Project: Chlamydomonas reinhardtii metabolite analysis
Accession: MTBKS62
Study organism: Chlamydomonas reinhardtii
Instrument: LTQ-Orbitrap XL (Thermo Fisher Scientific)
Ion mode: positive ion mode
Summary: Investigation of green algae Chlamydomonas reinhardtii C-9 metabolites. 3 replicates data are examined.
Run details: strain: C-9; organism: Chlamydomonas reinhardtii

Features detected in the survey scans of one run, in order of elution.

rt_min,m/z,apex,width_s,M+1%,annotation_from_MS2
7.10,169.0529,3.9e5,21,-,
7.10,914.3391,2.6e5,23,47,
7.21,457.6729,4.0e5,28,60,
7.21,473.6590,3.2e5,25,46,
7.25,310.1495,4.7e5,16,11,
7.25,332.1314,4.2e5,23,12,
7.29,392.2641,8.2e5,19,19,
7.33,380.0320,2.3e6,49,-,
7.33,1101.6960,2.2e6,66,73,
7.33,379.0383,1.2e6,36,5,
7.33,1146.7540,6.9e5,77,67,
7.33,309.9974,4.4e5,40,-,
7.33,488.6642,3.2e5,28,56,
7.38,175.0899,2.7e5,85,-,
7.38,1188.7647,2.5e5,28,70,
7.38,179.0637,2.5e5,144,-,
7.42,1202.7807,2.5e5,24,68,
7.51,171.1492,2.2e6,23,-,
7.61,216.0437,1.9e6,15,6,
7.61,298.0967,8.9e5,18,11,
7.66,474.6667,1.0e6,18,52,
7.71,245.0767,1.7e6,15,10,
7.81,273.0842,8.0e6,15,11,
7.81,745.3192,3.8e5,21,44,
7.86,274.0814,2.2e5,15,-,
8.01,180.1019,2.3e5,18,7,
8.06,282.1196,2.8e5,15,12,
8.06,245.1859,2.8e5,32,-,
8.12,153.0406,1.9e7,9,-,
8.12,377.1454,5.3e5,14,15,
8.12,261.0903,2.8e5,17,9,
8.12,821.4057,2.5e5,114,-,
8.12,553.5954,2.2e5,115,-,
8.16,154.0378,3.6e5,13,-,
8.16,631.1228,3.0e5,15,19,
8.16,153.0435,2.4e5,13,-,
8.20,153.0406,2.5e7,12,5,
8.28,822.3279,4.3e6,20,48,
8.28,217.1546,5.1e5,18,10,
8.32,411.6673,2.2e7,27,49,
8.32,413.1670,4.1e5,24,5,
8.32,822.8294,3.8e5,15,18,
8.39,298.1145,6.4e5,15,12,
8.42,312.1301,6.5e5,15,11,
8.45,159.0512,3.5e5,15,-,
8.49,540.6122,1.5e6,110,-,
8.71,265.1546,2.4e5,19,11,
8.75,203.1390,9.9e5,20,9,
8.75,231.1703,8.0e5,29,11,
8.80,252.1090,3.5e5,18,10,
8.85,298.1145,7.2e5,15,10,
8.85,541.2805,5.8e5,110,2,
8.90,262.0379,2.3e5,15,-,
9.05,291.0699,2.7e5,17,15,
9.10,269.0880,3.5e6,15,10,
9.10,180.0879,3.6e5,14,-,
9.27,350.1168,1.1e6,547,-,
9.27,418.6569,3.2e5,51,50,
9.31,412.6751,1.9e7,22,50,
9.31,540.9464,1.3e6,112,-,
9.31,414.1752,3.4e5,22,-,
9.31,163.0601,2.2e5,16,-,
9.34,404.6596,1.7e7,21,49,
9.34,824.3436,2.5e6,25,50,
9.34,214.0597,4.9e5,14,-,
9.34,311.0991,3.1e5,14,23,
9.34,1218.3063,2.4e5,103,-,
9.34,206.0709,2.4e5,16,-,
9.37,808.3123,4.1e6,21,50,
9.37,836.3072,5.7e5,69,43,
9.37,808.8141,4.6e5,16,20,
9.37,816.3279,3.5e5,17,90,
9.37,406.1597,3.1e5,21,-,
9.41,302.2073,4.1e5,22,19,
9.41,285.0829,2.6e5,12,-,
9.51,155.0104,5.2e5,22,-,
9.55,298.1145,7.6e5,15,12,
9.60,166.0859,4.9e6,11,-,
9.60,150.0385,3.6e5,24,-,
9.65,217.1546,5.5e5,16,11,
9.70,155.0104,1.4e6,11,-,
9.70,1118.7229,6.2e5,114,70,
9.70,252.1091,5.3e5,13,8,
9.74,166.0914,3.2e5,19,10,
9.74,166.0810,2.8e5,22,-,
9.74,307.0325,2.4e5,15,-,
9.77,166.0897,7.9e5,14,9,
9.77,1266.7755,5.5e5,17,83,
9.77,166.0757,2.9e5,12,-,
9.77,166.0961,2.4e5,14,13,
9.81,166.0861,9.8e7,17,0,C9H11NO2 [M+H]+
9.81,167.0895,9.4e6,17,5,
9.81,190.1074,4.2e5,19,9,
9.81,205.0924,2.9e5,14,-,
9.85,205.0971,3.5e7,19,12,
9.85,188.0706,5.9e6,17,8,
9.85,155.0104,2.2e6,12,2,
9.85,320.0892,4.2e5,14,13,
9.85,359.1001,3.8e5,12,15,
9.85,166.0942,2.4e5,17,-,
9.85,206.0943,2.2e5,12,-,
9.89,286.1049,3.4e5,12,-,
9.89,192.1594,3.3e5,25,11,
9.89,263.1389,2.8e5,19,17,
9.93,1232.7909,7.5e5,17,73,
9.93,800.4668,3.1e5,66,49,
10.01,166.0726,4.6e5,13,-,
10.06,822.3279,3.0e5,38,34,
10.10,237.1233,4.5e5,17,11,
10.20,203.1390,3.0e6,18,10,
10.20,281.1066,4.9e5,18,13,
10.41,229.1546,6.0e6,37,12,
10.41,245.0768,3.5e5,18,12,
10.45,241.1546,1.4e6,19,10,
10.45,1412.7309,9.7e5,22,70,
10.45,838.3231,7.7e5,47,-,
10.45,268.1111,4.0e5,18,-,
10.48,268.1038,4.2e7,16,11,
10.48,811.3315,8.1e5,23,-,
10.48,269.1014,6.9e5,18,-,
10.52,706.8690,1.2e6,22,73,
10.55,405.6673,1.2e7,20,51,
10.55,419.6648,9.4e5,52,51,
10.55,268.1092,3.4e5,18,-,
10.59,810.3285,2.0e6,23,-,
10.59,232.0750,8.1e5,20,11,
10.59,839.3263,3.5e5,50,16,
10.66,222.0972,2.5e5,17,9,
10.70,187.0366,1.1e6,10,4,
10.70,427.6623,3.5e5,32,45,
10.79,189.1233,1.3e6,8,-,
10.79,171.1492,7.4e5,45,-,
10.79,541.2807,4.8e5,55,-,
10.84,540.9464,1.2e6,36,-,
10.84,223.1077,8.9e5,16,11,
10.84,429.6417,2.7e5,19,49,
10.84,267.1339,2.6e5,16,-,
10.84,1194.8710,2.3e5,16,30,
10.89,858.2767,5.9e5,23,54,
10.89,233.1495,4.6e5,33,11,
10.93,189.1234,2.7e6,51,8,
10.93,261.1445,6.4e5,20,11,
10.97,306.0807,4.0e5,27,10,
11.01,284.0987,9.5e7,17,11,
11.01,567.1905,7.9e6,12,21,
11.01,285.0969,1.8e6,17,-,
11.01,1133.3742,1.0e6,12,46,
11.01,850.2825,9.0e5,12,34,
11.01,1416.4658,6.0e5,12,69,
11.01,1093.5069,3.5e5,17,110,
11.05,150.0582,2.7e7,10,9,Methionine; C5H11NO2S [M+H]+
11.05,215.1390,1.2e6,7,-,
11.05,284.1038,1.1e6,12,21,
11.05,951.9607,8.2e5,17,96,
11.05,892.3724,3.9e5,19,49,
11.05,284.1147,2.5e5,17,10,
11.05,284.1177,2.2e5,19,-,
11.09,291.1371,7.1e6,19,13,
11.09,229.1183,1.8e6,19,11,
11.09,232.0750,1.0e6,19,7,
11.09,150.0556,5.2e5,14,-,
11.09,150.0609,4.7e5,12,-,
11.09,150.0617,3.8e5,17,-,
11.09,262.1186,3.1e5,17,14,
11.13,150.0583,3.9e7,12,6,Methionine; C5H11NO2S [M+H]+
11.13,151.0578,3.3e5,14,19,
11.17,215.1390,2.0e6,15,10,
11.17,169.0356,4.9e5,12,-,
11.25,247.1288,3.4e5,22,7,
11.29,221.0954,3.6e5,19,16,
11.39,540.6122,1.3e6,128,-,
11.39,541.2807,4.6e5,47,-,
11.44,162.0761,7.8e5,9,11,
11.44,166.0724,3.9e5,15,-,
11.53,162.0761,1.7e6,12,5,
11.57,232.0750,1.4e6,18,7,
11.57,1218.7757,7.1e5,15,74,
11.57,233.1496,3.7e5,18,-,
11.57,808.3124,3.5e5,24,43,
11.57,822.2916,2.2e5,102,-,
11.62,1139.6519,3.2e5,61,69,
11.62,1299.6470,3.0e5,21,65,
11.66,824.3074,3.8e5,50,49,
11.70,165.0545,1.2e6,8,-,
11.70,412.6570,5.3e5,54,40,
11.74,253.1182,3.7e5,18,11,
11.74,178.1074,2.7e5,20,-,
11.79,260.1604,8.4e5,22,12,
11.79,182.0766,5.5e5,15,9,
11.79,182.0848,5.4e5,18,11,
11.83,182.0811,6.3e7,15,10,C9H12NO3+
11.83,165.0546,4.4e6,12,9,
11.83,219.1339,1.2e6,18,10,
11.83,183.0785,2.3e5,12,-,
11.87,627.1868,6.7e5,17,-,
11.87,174.0386,5.5e5,26,-,
11.87,333.1305,4.6e5,12,-,
11.87,248.1128,4.4e5,17,10,
11.87,420.6545,3.5e5,32,42,
11.87,247.1288,2.5e5,18,10,
11.91,152.0566,4.6e7,7,6,C5H6N5O+
11.91,303.1060,3.5e6,12,11,
11.91,153.0537,8.0e5,9,4,
11.91,885.9396,4.7e5,17,92,
11.91,760.3302,3.4e5,17,48,
11.91,756.2545,3.4e5,12,24,
11.95,247.0746,3.2e6,17,9,
11.95,152.0595,4.1e5,15,-,
11.95,152.0532,3.7e5,10,-,
12.03,152.0566,3.6e7,10,-,C5H6N5O+
12.07,175.1077,6.5e5,8,-,
12.07,280.1291,2.5e5,17,13,
12.12,171.1492,6.9e5,51,-,
12.12,207.0798,5.1e5,12,7,
12.12,326.1444,2.9e5,18,13,
12.23,175.1077,1.9e6,13,7,
12.23,247.1288,3.7e5,19,9,
12.23,1159.7493,2.9e5,22,70,
12.23,195.0876,2.2e5,228,-,
12.28,246.1448,5.1e5,32,10,
12.34,164.0917,7.9e5,66,-,
12.39,150.0774,3.9e5,19,-,
12.39,215.0315,2.2e5,35,-,
12.50,233.1132,2.3e5,16,9,
12.55,420.1797,4.2e5,19,14,
12.55,282.1196,2.3e5,16,12,
12.66,400.1461,4.5e5,16,16,
12.76,150.0774,7.1e5,19,5,
12.76,151.0390,2.9e5,41,11,
12.76,247.1288,2.6e5,16,8,
12.76,200.0441,2.5e5,25,-,
12.87,346.0546,1.3e6,22,11,
12.92,164.0917,1.2e6,41,-,C6H14NO4+
12.92,239.1026,7.1e5,19,10,
12.92,283.1288,4.8e5,19,15,
12.97,330.0597,9.5e5,15,9,
12.97,244.0580,3.5e5,31,5,
12.97,260.1604,2.7e5,15,11,
13.07,219.1339,4.7e5,24,-,
13.13,247.0577,5.9e5,18,5,
13.13,246.1448,4.2e5,18,10,
13.23,205.1183,6.5e5,16,10,
13.23,385.2192,5.9e5,13,14,
13.27,187.1077,2.0e6,16,9,
13.27,165.0888,5.5e5,12,-,
13.27,1126.6873,4.3e5,201,-,
13.31,164.0915,2.4e8,16,0,C6H14NO4+
13.31,1264.7805,1.1e6,17,76,
13.35,164.0939,3.0e6,14,2,C6H14NO4+
13.35,164.0951,2.2e6,14,3,
13.35,164.0980,9.0e5,14,7,
13.35,164.0853,8.3e5,14,-,
13.35,418.1917,4.2e5,11,19,
13.39,165.0949,1.4e7,15,2,
13.39,164.0881,2.3e6,14,6,
13.39,277.0893,1.5e6,16,9,
13.39,672.1784,5.0e5,11,31,
13.39,509.0938,4.2e5,14,12,
13.39,164.1068,3.4e5,11,-,
13.39,164.0778,3.3e5,16,15,
13.42,165.0949,1.6e7,16,12,
13.42,164.0862,7.1e5,22,21,
13.42,410.1420,6.1e5,11,13,
13.46,247.0577,6.4e5,15,-,
13.50,346.0093,5.0e5,23,-,
13.50,269.0396,3.7e5,13,-,
13.50,232.1291,2.5e5,21,10,
13.55,161.0921,8.1e5,8,12,
13.60,171.0053,5.1e5,23,-,
13.60,323.0113,4.3e5,16,6,
13.60,271.0400,3.7e5,16,7,
13.64,161.0921,1.9e6,11,5,
13.85,821.4057,1.0e6,34,89,
13.85,270.0518,6.1e5,10,-,
13.85,832.3967,3.1e5,13,84,
13.85,189.1233,2.6e5,15,8,
13.91,1190.7439,2.4e5,15,66,
13.95,258.1310,2.4e7,18,10,
13.95,274.1050,1.1e6,13,-,
13.95,844.4227,6.1e5,18,47,
13.95,326.1185,4.7e5,22,13,
13.95,217.1182,3.8e5,15,9,
13.99,216.0437,4.7e5,27,6,
13.99,629.2480,2.4e5,14,20,
13.99,258.1250,2.2e5,20,-,
14.03,561.2605,1.3e6,17,24,
14.03,1358.8203,3.5e5,19,85,
14.07,493.2729,1.9e7,17,23,
14.07,306.1659,8.2e5,22,11,
14.07,205.1183,5.3e5,17,10,
14.07,796.4027,4.7e5,14,32,
14.07,509.2469,3.2e5,17,18,
14.11,236.1491,3.1e7,19,11,C10H22NO5+
14.11,728.4152,1.8e6,14,32,
14.11,173.0921,1.7e6,9,7,
14.11,471.2911,7.2e5,14,20,
14.11,378.0897,3.9e5,17,11,
14.15,236.1441,2.8e5,24,-,
14.15,236.1547,2.4e5,17,-,
14.30,262.9068,2.5e5,18,-,
14.35,308.0909,4.1e6,16,11,
14.35,330.0729,4.9e5,16,12,
14.35,271.1879,3.3e5,89,-,
14.40,191.1026,3.8e5,14,-,
14.40,231.0975,3.2e5,14,-,
14.45,274.1050,1.4e6,12,12,
14.45,192.0243,4.7e5,16,-,
14.56,274.8732,1.6e6,30,3,
14.56,190.9119,1.6e6,34,1,
14.56,206.8859,1.5e6,27,1,
14.56,290.8471,9.9e5,27,3,
14.56,207.9982,9.7e5,20,3,
14.56,174.8959,9.6e5,47,-,
14.56,223.9721,9.4e5,17,-,
14.56,245.9540,6.5e5,17,-,
14.56,426.8219,5.4e5,27,4,
14.56,329.9153,4.6e5,17,-,
14.56,261.9280,4.3e5,17,-,
14.56,442.7958,3.9e5,21,4,
14.56,510.7833,3.6e5,21,-,
14.56,313.9414,3.5e5,17,-,
14.56,397.9027,2.7e5,17,-,
14.56,229.9801,2.7e5,17,-,
14.56,413.8766,2.6e5,14,-,
14.56,343.9308,2.5e5,17,-,
14.56,287.1618,2.5e5,60,13,
14.56,345.8893,2.4e5,10,-,
14.56,296.8130,2.2e5,24,-,
14.62,358.8345,7.2e5,27,3,
14.62,364.8004,2.7e5,30,-,
14.73,258.8993,1.2e6,34,-,
14.73,342.8606,6.7e5,30,5,
14.73,212.8518,4.6e5,34,-,
14.73,410.8479,3.9e5,30,7,
14.73,326.8867,3.8e5,34,4,
14.73,348.8265,3.5e5,30,-,
14.73,494.8093,2.9e5,27,7,
14.79,158.9220,9.5e5,30,-,
14.79,196.8778,6.9e5,50,-,
14.79,242.9253,5.7e5,92,-,
14.79,174.9380,4.8e5,89,-,
14.79,280.8391,4.2e5,30,-,
14.79,264.8652,3.9e5,34,-,
14.79,332.8525,2.5e5,31,-,
14.84,180.9039,4.2e5,38,-,
14.90,1139.6516,6.5e6,104,69,
14.90,273.1363,2.6e5,110,-,
14.90,1119.7262,2.3e5,104,-,
14.95,180.0033,1.2e6,20,3,
14.95,195.9773,8.3e5,17,4,
14.95,829.3926,4.1e5,70,78,
14.95,263.9646,3.6e5,24,6,
14.95,331.9520,3.6e5,24,6,
14.95,247.9907,2.8e5,20,-,
14.95,315.9360,2.6e5,17,-,
14.95,347.9259,2.4e5,20,-,
15.01,164.0294,4.8e5,20,-,
15.01,299.9621,2.6e5,20,-,
15.07,1118.7229,3.6e5,108,-,
15.18,193.9826,2.4e5,20,-,
15.23,255.0975,6.7e5,36,11,
15.39,158.9220,8.9e5,51,-,
15.44,158.9640,2.8e5,53,-,
15.55,180.9039,4.3e5,32,-,
15.66,248.8913,2.7e5,58,-,
15.71,164.9300,2.2e5,60,-,
15.92,177.0869,7.3e5,13,6,
15.98,244.0927,4.0e5,26,10,
16.14,205.0818,5.0e5,19,5,
16.14,540.9464,3.1e5,98,-,
16.19,286.1396,3.1e5,19,-,
16.29,191.0403,5.3e5,19,-,
16.40,150.0137,8.4e5,19,-,
16.40,166.0532,2.7e5,16,-,
16.40,165.9877,2.6e5,16,-,
16.45,1102.6993,2.7e5,101,-,
16.50,221.1132,2.8e5,16,-,
16.66,433.0927,2.9e5,19,14,
16.66,365.1052,2.8e5,19,12,
16.72,177.0869,1.4e6,19,6,
16.72,158.9640,6.7e5,31,-,
16.72,306.0484,6.3e5,16,10,
16.72,159.0764,3.9e5,13,-,
16.72,328.0303,2.9e5,16,7,
16.77,226.9514,6.1e5,28,-,
16.77,177.0246,3.5e5,13,-,
16.77,540.6121,3.5e5,98,-,
16.88,218.1135,2.3e5,16,7,
16.98,538.1271,3.0e5,18,16,
17.04,1222.7703,9.5e5,58,69,
17.20,216.0631,1.6e6,17,5,
17.20,337.1369,4.3e5,17,9,
17.40,348.0702,4.0e5,41,10,
17.40,485.1390,2.5e5,39,17,
17.44,382.1107,3.8e5,47,10,
17.60,257.1623,5.4e5,70,16,
17.60,1126.6873,3.8e5,463,-,
17.81,271.1879,3.6e5,701,14,
18.04,207.0975,1.1e6,27,6,
18.26,226.9515,5.4e5,76,-,
